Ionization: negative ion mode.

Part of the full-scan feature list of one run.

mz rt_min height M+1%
303.782 0.54 1.3e1 -
305.876 0.56 6.6e0 -
237.875 0.56 3.0e0 -
184.894 0.58 7.9e0 -
220.835 0.59 1.7e1 -
140.900 0.59 1.1e1 -
451.689 0.59 5.1e0 -
392.837 0.61 1.5e1 -
222.825 0.63 7.9e0 -
457.798 0.63 7.1e0 -
187.895 0.65 8.1e0 -
307.861 0.65 5.4e0 -
145.900 0.66 1.1e1 -
191.024 0.95 2.4e1 -
159.894 1.05 1.9e1 -
372.056 1.07 1.3e1 -
494.838 1.09 1.2e1 -
259.896 1.11 2.3e1 -
552.855 1.11 2.3e1 -
491.835 1.11 2.0e1 -
399.793 1.11 1.8e1 -
398.788 1.14 2.2e1 -
146.900 1.14 1.7e1 -
634.754 1.14 8.8e0 -
408.792 1.16 2.0e1 -
486.829 1.16 2.0e1 -
376.880 1.17 1.0e1 -
144.900 1.19 1.7e1 -
342.114 1.19 9.1e0 -
142.902 1.21 9.1e0 -
190.889 1.22 8.9e0 -
137.010 1.24 1.8e1 -
213.911 1.28 1.8e1 -
302.794 1.34 1.4e1 -
148.903 1.34 7.1e0 -
607.932 1.38 6.1e0 -
146.900 1.39 2.1e1 -
140.901 1.39 1.3e1 -
414.799 1.39 1.0e1 -
310.789 1.41 1.0e1 -
129.019 1.45 1.9e1 -
394.842 1.45 1.1e1 -
300.894 1.46 2.1e1 -
455.792 1.46 1.3e1 -
417.806 1.48 8.1e0 -
536.963 1.51 1.1e1 -
302.786 1.53 2.4e1 -
143.903 1.53 1.4e1 -
190.891 1.53 8.8e0 -
306.791 1.60 2.2e1 -
443.832 1.60 1.8e1 -
328.929 1.60 8.1e0 -
397.783 1.60 7.3e0 -
268.967 1.62 2.1e1 -
305.793 1.62 1.7e1 -
129.021 1.62 7.1e0 -
548.856 1.62 5.9e0 -
308.793 1.63 1.6e1 -
169.917 1.63 1.2e1 -
300.790 1.63 1.1e1 -
133.014 1.63 8.1e0 -
406.781 1.65 1.9e1 -
553.910 1.65 1.5e1 -
290.931 1.65 1.4e1 -
498.783 1.65 9.8e0 -
447.830 1.67 2.2e1 -
344.942 1.67 1.2e1 -
434.832 1.68 2.1e1 -
443.841 1.68 1.7e1 -
504.874 1.72 1.3e1 -
514.781 1.73 7.8e0 -
304.790 1.75 2.0e1 -
144.894 1.75 1.4e1 -
143.903 1.77 9.1e0 -
300.796 1.79 1.4e1 -
142.898 1.80 6.7e0 -
641.021 1.87 2.2e1 -
246.935 1.87 2.1e1 -
664.057 1.87 1.8e1 -
137.012 1.87 1.6e1 -
240.865 1.89 9.1e0 -
220.832 1.90 1.0e1 -
1353.426 1.94 1.4e1 -
775.092 1.97 1.6e1 -
392.833 1.97 1.4e1 -
306.793 1.99 2.1e1 -
1008.280 1.99 9.1e0 -
130.088 2.01 2.3e1 -
661.194 2.01 1.7e1 -
184.893 2.02 8.1e0 -
667.072 2.04 1.3e1 -
146.936 2.04 1.3e1 -
137.009 2.06 1.8e1 -
770.082 2.06 1.1e1 -
140.901 2.07 1.4e1 -
187.888 2.07 1.1e1 -
308.789 2.09 1.3e1 -
661.700 2.09 1.1e1 -
143.906 2.11 1.3e1 -
214.833 2.14 8.1e0 -
186.887 2.16 7.1e0 -
190.889 2.19 1.5e1 -
188.891 2.21 9.1e0 -
142.895 2.23 9.1e0 -
240.869 2.26 1.1e1 -
284.128 2.28 2.3e1 -
303.786 2.30 1.7e1 -
189.887 2.30 5.1e0 -
145.904 2.35 1.1e1 -
217.836 2.36 1.0e1 -
308.788 2.38 1.8e1 -
306.787 2.38 1.7e1 -
190.887 2.38 9.9e0 -
301.791 2.40 1.6e1 -
303.794 2.41 1.4e1 -
260.824 2.41 4.1e0 -
184.888 2.47 5.1e0 -
116.927 2.48 1.3e1 -
102.951 2.50 1.3e1 -
187.890 2.50 1.1e1 -
143.899 2.52 1.6e1 -
102.934 2.52 7.1e0 -
296.798 2.53 9.1e0 -
188.887 2.53 7.1e0 -
307.788 2.57 1.6e1 -
156.067 2.60 1.6e1 -
305.872 2.60 1.0e1 -
145.900 2.64 1.2e1 -
611.146 2.64 1.2e1 -
302.792 2.65 2.3e1 -
144.899 2.65 2.1e1 -
352.863 2.65 1.0e1 -
184.891 2.65 8.1e0 -
190.890 2.67 1.2e1 -
392.821 2.67 9.1e0 -
496.734 2.67 8.1e0 -
188.887 2.72 1.0e1 -
116.929 2.72 1.0e1 -
270.863 2.74 7.1e0 -
215.831 2.74 4.1e0 -
146.898 2.79 2.1e1 -
143.903 2.79 1.7e1 -
401.815 2.79 1.1e1 -
394.842 2.79 8.1e0 -
140.901 2.81 1.8e1 -
142.901 2.81 1.2e1 -
602.967 2.82 2.3e1 -
137.009 2.82 2.1e1 -
490.785 2.84 3.7e0 -
115.924 2.87 9.2e0 -
115.920 2.94 7.1e0 -
247.939 2.96 1.6e1 -
542.734 2.96 9.3e0 -
302.793 2.98 2.2e1 -
298.802 2.98 1.0e1 -
308.877 2.98 8.1e0 -
304.787 3.01 2.2e1 -
300.797 3.03 1.9e1 -
146.937 3.03 1.1e1 -
140.903 3.04 1.6e1 -
142.898 3.04 1.3e1 -
214.825 3.04 7.1e0 -
342.853 3.06 1.3e1 -
190.891 3.08 1.7e1 -
148.903 3.08 1.7e1 -
484.156 3.08 6.3e0 -
302.783 3.11 1.9e1 -
528.003 3.11 6.1e0 -
633.054 3.16 1.5e1 -
498.132 3.16 1.4e1 -
116.932 3.16 8.1e0 -
102.934 3.21 1.0e1 -
307.786 3.23 1.2e1 -
306.793 3.25 2.0e1 -
145.899 3.25 1.4e1 -
186.887 3.25 8.1e0 -
144.898 3.26 2.0e1 -
784.144 3.26 1.7e1 -
190.891 3.26 1.3e1 -
259.835 3.28 7.1e0 -
183.012 3.28 6.6e0 -
116.929 3.35 1.5e1 -
693.905 3.37 2.0e1 -
542.969 3.37 1.7e1 -
270.872 3.40 1.0e1 -
304.798 3.45 2.3e1 -
143.901 3.45 2.2e1 -
308.792 3.45 1.3e1 -
137.010 3.50 1.9e1 -
300.790 3.50 1.6e1 -
218.831 3.54 9.1e0 -
144.899 3.55 1.9e1 -
310.780 3.55 8.8e0 -
237.872 3.55 5.6e0 -
148.900 3.57 1.0e1 -
299.801 3.59 1.2e1 -
184.894 3.60 7.8e0 -
372.113 3.64 1.9e1 -
302.789 3.66 2.3e1 -
240.875 3.66 8.1e0 -
148.904 3.69 1.3e1 -
115.921 3.74 9.1e0 -
116.931 3.76 1.9e1 -
140.901 3.77 2.0e1 -
137.007 3.77 1.5e1 -
145.897 3.77 1.2e1 -
306.793 3.81 1.9e1 -
116.927 3.84 1.7e1 -
184.891 3.84 1.0e1 -
308.790 3.86 1.7e1 -
302.794 3.88 2.2e1 -
143.898 3.91 2.0e1 -
115.919 3.96 9.1e0 -
543.079 3.98 1.2e1 -
813.294 4.00 1.6e1 -
240.872 4.00 8.8e0 -
246.938 4.01 1.9e1 -
300.793 4.01 1.7e1 -
304.789 4.03 1.7e1 -
145.899 4.10 1.6e1 -
144.899 4.11 2.2e1 -
143.898 4.11 2.0e1 -
189.891 4.11 8.1e0 -
190.887 4.17 1.6e1 -
270.859 4.20 8.1e0 -
142.898 4.30 1.2e1 -
581.177 4.37 1.1e1 -
429.209 4.39 1.1e1 -
115.923 4.39 9.1e0 -
623.131 4.40 1.1e1 -
190.890 4.42 1.6e1 -
305.794 4.44 2.0e1 -
140.902 4.47 2.1e1 -
145.901 4.54 1.6e1 -
752.060 4.59 2.3e1 -
735.057 4.61 1.4e1 -
144.899 4.64 2.0e1 -
246.939 4.71 2.2e1 -
302.793 4.71 1.8e1 -
146.938 4.71 1.2e1 -
102.943 4.73 1.3e1 -
1103.381 4.73 1.1e1 -
218.830 4.78 9.1e0 -
192.896 4.78 7.2e0 -
306.789 4.79 1.5e1 -
187.893 4.86 2.1e1 -
190.894 4.86 2.0e1 -
1125.081 4.93 1.7e1 -
847.283 4.96 2.3e1 -
535.157 4.98 2.0e1 -
115.926 5.00 1.9e1 -
306.797 5.00 1.5e1 -
184.888 5.03 1.6e1 -
913.381 5.03 1.5e1 -
143.901 5.05 2.1e1 -
617.274 5.07 2.2e1 -
475.073 5.08 2.4e1 -
824.298 5.08 1.6e1 -
190.894 5.08 1.4e1 -
140.902 5.10 2.2e1 -
785.123 5.12 1.1e1 -
220.834 5.20 9.7e0 -
877.307 5.22 1.6e1 -
554.121 5.24 1.7e1 -
571.270 5.25 1.6e1 -
184.896 5.25 8.1e0 -
577.150 5.29 2.2e1 -
145.896 5.32 1.1e1 -
146.940 5.34 1.3e1 -
779.148 5.34 9.1e0 -
344.860 5.36 1.5e1 -
115.924 5.36 1.5e1 -
611.086 5.37 2.1e1 -
344.874 5.37 1.3e1 -
482.207 5.39 1.8e1 -
115.921 5.41 2.3e1 -
246.939 5.41 2.3e1 -
775.296 5.41 1.8e1 -
620.256 5.47 1.3e1 -
734.190 5.47 8.1e0 -
270.866 5.49 1.3e1 -
142.901 5.51 1.8e1 -
779.144 5.51 6.1e0 -
691.253 5.53 1.8e1 -
536.327 5.53 1.3e1 -
184.896 5.53 1.2e1 -
641.086 5.53 8.1e0 -
619.247 5.54 1.9e1 -
218.831 5.54 1.4e1 -
749.180 5.54 1.1e1 -
220.831 5.56 1.6e1 -
102.950 5.56 1.3e1 -
342.854 5.56 1.1e1 -
839.319 5.59 8.0e0 -
302.788 5.66 1.6e1 -
190.892 5.68 1.8e1 -
833.262 5.70 1.9e1 -
779.298 5.70 1.5e1 -
482.199 5.71 1.3e1 -
779.333 5.73 2.2e1 -
137.011 5.73 1.7e1 -
1005.351 5.73 1.4e1 -
187.894 5.76 1.2e1 -
567.187 5.78 1.5e1 -
145.900 5.80 2.1e1 -
246.935 5.80 1.9e1 -
113.025 5.81 1.4e1 -
302.794 5.83 2.3e1 -
551.130 5.83 1.2e1 -
190.887 5.85 1.3e1 -
664.270 5.87 2.4e1 -
304.792 5.87 2.2e1 -
401.805 5.87 1.3e1 -
148.906 5.88 2.2e1 -
687.224 5.88 1.2e1 -
401.129 5.92 2.1e1 -
344.868 5.92 1.5e1 -
621.342 5.92 1.1e1 -
671.193 5.93 1.7e1 -
306.790 5.93 1.6e1 -
467.218 5.93 1.4e1 -
454.200 5.95 1.7e1 -
757.144 5.97 1.7e1 -
137.011 5.98 2.0e1 -
777.136 5.98 2.0e1 -
779.149 5.98 1.7e1 -
148.904 5.98 1.7e1 -
711.157 5.98 7.1e0 -
246.940 6.04 1.8e1 -
302.791 6.07 2.1e1 -
340.867 6.07 1.0e1 -
511.045 6.09 2.0e1 -
179.111 6.09 1.5e1 -
554.115 6.10 1.3e1 -
599.105 6.12 1.6e1 -
595.112 6.14 1.8e1 -
521.338 6.14 1.7e1 -
555.121 6.14 1.2e1 -
805.143 6.14 8.1e0 -
187.894 6.15 1.2e1 -
667.280 6.15 1.2e1 -
466.200 6.15 1.1e1 -
717.181 6.17 1.9e1 -
763.175 6.17 1.8e1 -
148.900 6.19 1.7e1 -
344.864 6.19 1.5e1 -
192.894 6.19 1.1e1 -
305.783 6.21 1.6e1 -
306.782 6.24 1.6e1 -
247.946 6.24 1.2e1 -
687.113 6.26 2.0e1 -
682.074 6.27 1.4e1 -
142.897 6.29 1.2e1 -
101.025 6.31 1.9e1 -
681.088 6.32 2.1e1 -
741.026 6.32 2.0e1 -
637.114 6.32 2.0e1 -
125.026 6.32 1.7e1 -
690.099 6.34 2.1e1 -
684.092 6.34 1.2e1 -
550.118 6.36 2.1e1 -
240.873 6.36 1.1e1 -
357.119 6.38 1.5e1 -
304.796 6.39 2.4e1 -
190.888 6.39 1.8e1 -
891.125 6.39 1.2e1 -
561.333 6.41 1.5e1 -
102.949 6.41 1.2e1 -
634.256 6.43 1.2e1 -
187.890 6.43 1.1e1 -
298.805 6.46 1.5e1 -
708.290 6.46 1.1e1 -
189.890 6.48 9.5e0 -
717.142 6.48 6.1e0 -
216.830 6.50 7.9e0 -
103.921 6.51 8.1e0 -
587.263 6.53 2.1e1 -
715.160 6.53 1.2e1 -
217.826 6.53 9.4e0 -
605.262 6.55 2.0e1 -
262.820 6.55 1.1e1 -
114.935 6.55 5.1e0 -
344.862 6.56 1.5e1 -
303.789 6.56 1.3e1 -
270.875 6.56 1.0e1 -
694.261 6.56 9.1e0 -
553.124 6.58 1.4e1 -
341.128 6.58 1.3e1 -
302.794 6.60 1.8e1 -
353.042 6.60 1.6e1 -
220.835 6.60 1.2e1 -
745.226 6.60 9.1e0 -
135.119 6.61 2.0e1 -
148.904 6.61 1.8e1 -
468.994 6.61 1.4e1 -
640.119 6.61 9.5e0 -
218.828 6.65 1.3e1 -
1001.352 6.65 5.1e0 -
807.152 6.67 1.2e1 -
186.890 6.67 1.2e1 -
